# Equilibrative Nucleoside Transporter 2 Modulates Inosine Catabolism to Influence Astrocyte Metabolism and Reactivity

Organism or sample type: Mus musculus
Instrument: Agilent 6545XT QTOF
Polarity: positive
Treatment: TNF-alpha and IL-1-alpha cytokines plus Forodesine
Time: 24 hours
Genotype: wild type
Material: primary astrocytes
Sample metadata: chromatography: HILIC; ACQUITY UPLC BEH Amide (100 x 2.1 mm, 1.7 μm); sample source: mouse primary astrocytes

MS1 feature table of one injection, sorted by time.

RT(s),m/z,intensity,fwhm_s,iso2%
585,156.139,4.2e2,52,-
585,438.100,3.1e2,6,-
585,108.044,3.1e2,10,-
585,427.377,2.6e2,6,-
586,382.876,2.6e2,4,-
586,198.196,3.6e2,40,-
586,155.107,2.7e2,7,-
587,109.065,5.0e2,2,-
587,123.117,3.0e2,5,-
587,114.092,2.5e2,3,-
588,250.987,3.7e2,79,-
588,123.055,3.0e2,15,-
590,121.040,3.1e2,11,-
591,212.095,6.1e2,218,-
591,112.076,4.0e2,5,-
591,55.054,3.7e2,5,-
592,205.035,5.8e2,144,-
592,116.071,4.2e2,11,-
593,320.873,4.0e2,10,-
593,425.362,3.9e2,50,-
593,152.070,3.9e2,6,-
593,154.085,3.3e2,2,-
594,619.182,2.5e2,4,-
595,127.075,5.1e2,89,-
595,128.070,4.3e2,146,-
595,123.055,3.1e2,5,-
596,430.161,3.3e2,15,-
596,116.071,3.2e2,4,-
596,129.102,3.5e2,4,-
597,156.139,4.0e2,12,-
597,112.076,4.5e2,65,-
598,107.086,4.0e2,78,-
598,119.087,3.3e2,19,-
598,121.040,2.7e2,7,-
599,96.081,4.4e2,38,-
600,203.223,4.1e2,19,-
600,337.141,3.7e2,8,-
600,125.060,3.0e2,5,-
601,438.100,2.6e2,13,-
602,427.377,3.2e2,6,-
603,116.071,3.8e2,10,-
603,183.101,3.3e2,6,-
605,100.076,4.5e2,49,-
605,137.097,4.1e2,23,-
605,55.054,3.9e2,22,-
605,195.122,3.4e2,16,-
605,166.086,2.3e2,5,-
606,125.071,3.5e2,17,-
606,78.985,1.1e3,189,-
607,136.062,3.3e2,4,-
607,125.060,3.2e2,3,-
608,337.141,2.9e2,4,-
608,111.081,6.5e2,49,-
608,436.089,3.1e2,12,-
610,152.070,3.4e2,12,-
610,438.101,2.7e2,3,-
612,119.087,3.3e2,14,-
612,129.102,3.6e2,15,-
612,619.180,3.0e2,4,-
613,165.054,3.2e2,6,-
613,125.096,3.9e2,5,-
614,251.981,2.8e2,3,-
615,79.054,4.6e2,19,-
615,447.344,4.3e2,49,-
615,382.876,2.8e2,4,-
617,223.045,4.5e2,42,-
617,98.975,3.6e2,10,-
617,114.091,2.7e2,7,-
618,202.106,3.1e2,6,-
618,160.901,3.1e2,11,-
618,320.873,2.4e2,4,-
618,111.044,2.9e2,3,-
619,124.076,4.2e2,26,-
619,251.981,3.3e2,3,-
619,436.111,2.9e2,15,-
619,123.117,3.3e2,3,-
619,436.089,3.1e2,11,-
620,195.138,4.0e2,32,-
620,243.218,2.4e2,4,-
621,82.065,5.1e2,138,-
622,55.054,4.7e2,5,-
622,288.087,2.5e2,6,-
624,109.064,5.2e2,26,-
624,116.071,3.3e2,22,-
624,154.086,3.0e2,4,-
625,103.955,3.8e2,22,-
625,119.087,3.2e2,4,-
625,382.876,3.1e2,6,-
627,170.118,2.6e2,7,-
628,251.981,3.2e2,5,-
628,165.054,3.1e2,5,-
629,108.044,3.0e2,13,-
629,391.284,2.8e2,8,-
629,156.961,5.3e2,68,-
629,123.117,2.8e2,9,-
630,337.141,3.4e2,9,-
630,119.086,3.1e2,2,-
630,198.196,3.0e2,3,-
631,152.070,4.1e2,30,-
631,202.106,3.2e2,4,-
631,136.062,3.1e2,10,-
631,267.119,3.0e2,4,-
631,83.050,3.4e2,3,-
632,195.122,3.5e2,10,-
632,159.168,3.2e2,3,-
632,183.103,2.6e2,5,-
633,55.054,3.4e2,6,-
633,121.040,3.1e2,5,-
633,84.045,2.4e2,3,-
634,125.071,3.0e2,14,-
635,184.073,3.0e2,16,-
635,281.048,7.5e2,169,-
635,129.102,3.7e2,7,-
635,251.982,3.1e2,5,-
635,430.160,3.0e2,6,-
636,98.975,3.6e2,8,-
636,267.120,2.6e2,5,-
637,436.089,3.4e2,23,-
637,288.088,3.0e2,7,-
637,337.142,2.8e2,7,-
638,138.951,4.1e2,20,-
638,107.086,3.6e2,44,-
638,195.138,2.8e2,4,-
640,84.045,3.5e2,13,-
641,88.039,2.6e2,5,-
641,111.044,3.4e2,4,-
643,115.076,3.5e2,12,-
643,198.197,3.3e2,24,-
643,160.901,3.3e2,7,-
644,121.040,3.0e2,4,-
644,125.071,3.9e2,13,-
645,114.092,2.8e2,4,-
645,267.120,2.6e2,3,-
645,101.060,4.2e2,59,-
645,182.081,4.2e2,20,-
647,128.070,4.4e2,39,-
648,159.168,3.2e2,19,-
648,94.065,3.0e2,4,-
648,436.111,3.6e2,12,-
648,195.138,3.6e2,5,-
649,138.951,3.3e2,7,-
649,98.975,3.3e2,21,-
650,427.377,2.9e2,13,-
650,129.102,3.8e2,11,-
651,55.054,4.2e2,6,-
651,184.074,3.0e2,3,-
651,137.097,4.0e2,27,-
651,337.141,3.3e2,11,-
652,108.044,3.3e2,17,-
653,160.901,3.4e2,7,-
653,203.222,4.1e2,58,-
654,111.044,2.8e2,5,-
656,119.087,3.8e2,28,-
656,320.874,2.6e2,6,-
657,430.161,3.1e2,13,-
657,121.040,2.9e2,10,-
657,195.138,2.7e2,4,-
657,251.982,3.8e2,19,-
657,116.071,3.4e2,11,-
657,202.105,3.3e2,8,-
658,115.076,3.6e2,39,-
658,138.952,3.5e2,8,-
660,124.076,4.4e2,8,-
660,250.987,4.0e2,41,-
661,81.913,6.9e2,79,-
661,109.064,3.7e2,5,-
661,436.089,3.7e2,20,-
661,152.070,3.1e2,9,-
661,111.044,3.1e2,6,-
662,125.071,3.5e2,19,-
662,123.055,2.7e2,5,-
662,267.121,2.6e2,4,-
662,114.092,3.4e2,4,-
662,159.168,2.9e2,7,-
664,123.117,3.1e2,7,-
664,55.054,2.9e2,8,-
664,121.040,2.9e2,3,-
664,223.045,3.7e2,21,-
665,108.044,3.8e2,7,-
665,112.076,3.4e2,13,-
665,119.087,3.4e2,6,-
666,109.064,5.6e2,8,-
668,183.102,3.3e2,8,-
668,159.168,2.9e2,5,-
669,100.076,4.2e2,62,-
669,427.376,3.0e2,4,-
669,288.087,3.3e2,9,-
670,123.117,3.2e2,7,-
670,165.053,3.3e2,4,-
671,84.045,3.4e2,4,-
671,251.982,3.4e2,4,-
672,83.050,2.8e2,8,-
672,382.877,2.5e2,7,-
673,160.901,2.9e2,3,-
673,337.141,2.8e2,4,-
674,116.071,3.4e2,8,-
674,94.065,2.7e2,4,-
674,198.197,2.6e2,4,-
675,182.081,3.5e2,37,-
676,419.088,2.4e2,6,-
